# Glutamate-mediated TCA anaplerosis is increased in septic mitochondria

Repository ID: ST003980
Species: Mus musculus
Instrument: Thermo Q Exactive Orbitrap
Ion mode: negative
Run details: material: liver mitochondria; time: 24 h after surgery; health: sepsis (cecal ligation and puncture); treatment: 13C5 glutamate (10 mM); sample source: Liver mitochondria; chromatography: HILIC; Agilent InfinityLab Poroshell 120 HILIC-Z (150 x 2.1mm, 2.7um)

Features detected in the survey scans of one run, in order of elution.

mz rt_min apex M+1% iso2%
330.204 14.29 3.2e5 16 -
279.099 14.31 5.4e6 14 1
147.030 14.32 5.3e5 - -
305.024 14.32 5.0e5 - -
151.063 14.32 2.5e5 - -
263.013 14.34 2.5e5 - -
316.189 14.36 4.5e5 15 -
246.982 14.38 3.0e5 - -
161.082 14.39 4.0e5 - -
119.035 14.39 2.6e5 - -
94.981 14.39 2.5e5 - -
151.063 14.40 2.3e5 - -
103.040 14.41 5.1e6 - -
320.162 14.41 4.2e5 19 -
139.007 14.43 4.1e5 - -
330.168 14.45 3.7e5 17 -
151.063 14.46 2.3e5 - -
307.131 14.48 2.5e5 22 -
565.049 14.50 1.7e6 15 -
315.097 14.51 1.3e6 15 -
587.031 14.51 4.5e5 18 -
397.101 14.51 2.1e5 26 -
293.115 14.52 5.4e6 15 1
164.072 14.52 3.9e5 9 -
261.089 14.53 1.2e6 14 -
301.081 14.53 1.0e6 14 -
344.220 14.55 3.6e5 - -
346.057 14.56 4.2e5 15 -
119.035 14.58 2.6e5 - -
210.039 14.59 1.2e6 - -
193.074 14.59 1.1e6 - -
144.067 14.59 7.5e5 7 -
102.056 14.59 2.3e5 - -
214.182 14.60 2.9e6 - -
606.076 14.60 1.6e6 18 4
302.152 14.60 1.3e6 14 -
128.036 14.60 1.1e6 - -
315.133 14.60 1.1e6 19 -
375.155 14.60 7.8e5 - -
318.110 14.60 7.4e5 15 -
170.046 14.60 2.8e5 - -
292.042 14.60 2.6e5 - -
119.035 14.61 2.8e5 - -
628.057 14.61 2.6e5 17 -
151.063 14.61 2.3e5 - -
145.051 14.65 9.8e5 6 -
167.033 14.65 5.4e5 - -
166.997 14.71 3.0e5 - -
205.074 14.72 1.3e6 - -
160.080 14.73 2.6e5 - -
187.063 14.73 2.1e5 - -
119.035 14.75 2.3e5 - -
105.038 14.76 9.2e5 - -
150.031 14.77 2.7e6 - -
172.013 14.77 7.6e5 - -
488.238 14.78 2.5e5 23 -
254.017 14.78 2.4e5 - -
315.097 14.79 4.4e5 - -
298.132 14.81 9.9e5 9 -
145.015 14.83 1.7e6 - -
166.997 14.83 4.2e5 - -
101.025 14.88 1.3e6 4 -
186.114 14.88 3.7e5 10 -
103.040 14.89 4.8e6 - -
119.035 14.89 2.7e5 - -
267.082 14.89 2.4e5 - -
332.126 14.92 4.2e5 18 -
343.132 14.99 3.0e5 - -
261.129 15.02 4.7e6 12 5
307.167 15.05 4.4e5 17 -
282.949 15.07 3.4e5 - -
119.035 15.07 2.8e5 - -
245.079 15.08 1.2e6 9 -
94.030 15.09 1.3e6 6 -
122.025 15.09 1.2e6 - -
162.020 15.09 5.3e5 - -
360.178 15.09 2.4e5 - -
259.094 15.12 2.1e6 10 -
264.111 15.12 4.1e5 - -
178.964 15.15 4.7e5 - -
238.892 15.16 2.7e5 - -
119.035 15.16 2.5e5 - -
260.874 15.17 3.1e5 - -
200.946 15.18 1.1e6 - -
98.956 15.18 8.8e5 - -
88.988 15.18 6.5e5 - -
344.220 15.18 4.0e5 - -
336.860 15.19 2.7e5 - -
194.928 15.20 3.1e5 - -
268.167 15.20 2.2e5 - -
216.910 15.21 1.0e6 - -
118.942 15.22 4.6e5 - -
148.953 15.23 2.3e6 - -
131.072 15.24 1.2e6 - -
205.036 15.24 2.4e5 - -
382.101 15.27 7.4e5 16 -
429.237 15.28 2.4e5 21 -
148.953 15.29 3.7e6 - -
113.022 15.31 9.8e5 - -
214.182 15.32 3.0e6 - -
345.144 15.32 8.5e5 15 -
99.007 15.32 3.9e5 - -
296.185 15.32 2.2e5 - -
372.215 15.33 2.2e5 18 -
366.147 15.34 2.2e5 27 -
354.108 15.35 2.5e5 20 -
332.126 15.36 1.5e6 17 -
119.035 15.38 2.6e5 - -
265.084 15.39 1.2e6 12 -
318.110 15.44 9.0e5 15 -
148.953 15.47 3.2e6 - -
148.953 15.51 3.8e6 - -
159.067 15.51 3.8e5 8 -
280.160 15.52 1.3e6 - -
357.090 15.53 1.1e6 - -
145.087 15.54 1.9e6 - -
678.014 15.54 2.2e5 - -
558.066 15.55 1.8e6 16 4
580.048 15.55 4.6e5 - -
159.103 15.59 1.9e6 - -
119.035 15.59 2.9e5 - -
538.019 15.61 3.3e5 - -
379.137 15.62 9.7e5 14 -
145.087 15.63 2.6e6 - -
560.001 15.63 2.7e5 16 50
462.033 15.64 1.1e6 16 45
87.045 15.66 5.1e6 - -
145.087 15.72 3.7e6 - -
177.041 15.77 4.5e5 - -
145.087 15.80 5.4e6 - -
103.040 15.80 5.0e6 - -
129.092 15.81 1.2e6 - -
173.082 15.81 1.1e6 - -
255.086 15.81 2.7e5 12 -
96.960 15.86 3.3e6 - -
127.002 15.86 8.5e5 - -
338.130 15.86 3.6e5 - -
164.889 15.86 2.4e5 - -
201.026 15.87 1.2e6 - -
127.015 15.87 1.2e6 - -
162.894 15.87 4.3e5 - -
160.893 15.87 3.0e5 - -
156.895 15.87 2.7e5 - -
333.113 15.88 1.4e6 13 -
159.894 15.89 2.7e5 - -
314.209 15.91 2.6e5 17 -
300.194 15.95 2.7e5 19 -
283.029 15.98 2.4e5 - -
472.279 16.03 2.7e5 23 -
127.015 16.05 1.2e6 - -
110.976 16.05 1.1e6 - -
161.082 16.05 3.6e5 9 -
119.035 16.05 2.6e5 - -
175.098 16.07 3.9e6 8 1
371.231 16.08 3.1e5 20 -
103.040 16.09 4.2e6 - -
328.225 16.14 3.3e5 - -
127.015 16.17 1.1e6 - -
366.147 16.25 2.8e5 28 -
261.056 16.26 2.3e5 - -
103.040 16.28 4.7e6 - -
191.020 16.28 5.6e5 - -
119.035 16.28 2.5e5 - -
146.091 16.30 1.3e6 - -
73.030 16.31 7.8e5 - -
309.094 16.34 3.6e5 14 -
227.091 16.35 2.9e6 9 1
87.045 16.36 5.0e6 - -
129.020 16.38 4.5e5 - -
103.040 16.39 5.0e6 - -
173.010 16.39 7.1e5 7 -
191.020 16.44 3.1e6 - -
127.015 16.44 1.2e6 - -
89.025 16.44 1.0e6 - -
111.009 16.44 4.6e5 - -
138.020 16.44 3.2e5 - -
143.035 16.44 2.5e5 - -
87.045 16.45 5.0e6 - -
302.152 16.46 4.8e5 17 -
127.002 16.47 7.4e5 - -
243.136 16.48 1.6e6 12 -
257.152 16.49 2.2e5 - -
182.046 16.52 2.4e5 - -
75.009 16.56 9.5e5 - -
119.035 16.56 2.5e5 - -
103.040 16.59 5.1e6 - -
122.025 16.59 9.9e5 - -
157.087 16.59 4.7e5 - -
368.243 16.61 3.2e5 - -
287.243 16.63 8.0e5 - -
314.209 16.64 3.3e5 - -
145.087 16.65 4.0e6 - -
119.035 16.65 2.2e5 - -
145.087 16.67 3.7e6 - -
159.103 16.67 2.5e6 - -
300.194 16.67 4.5e5 - -
286.240 16.68 4.6e6 - -
409.139 16.69 2.2e5 21 -
87.045 16.70 5.2e6 - -
327.136 16.70 1.9e6 21 2
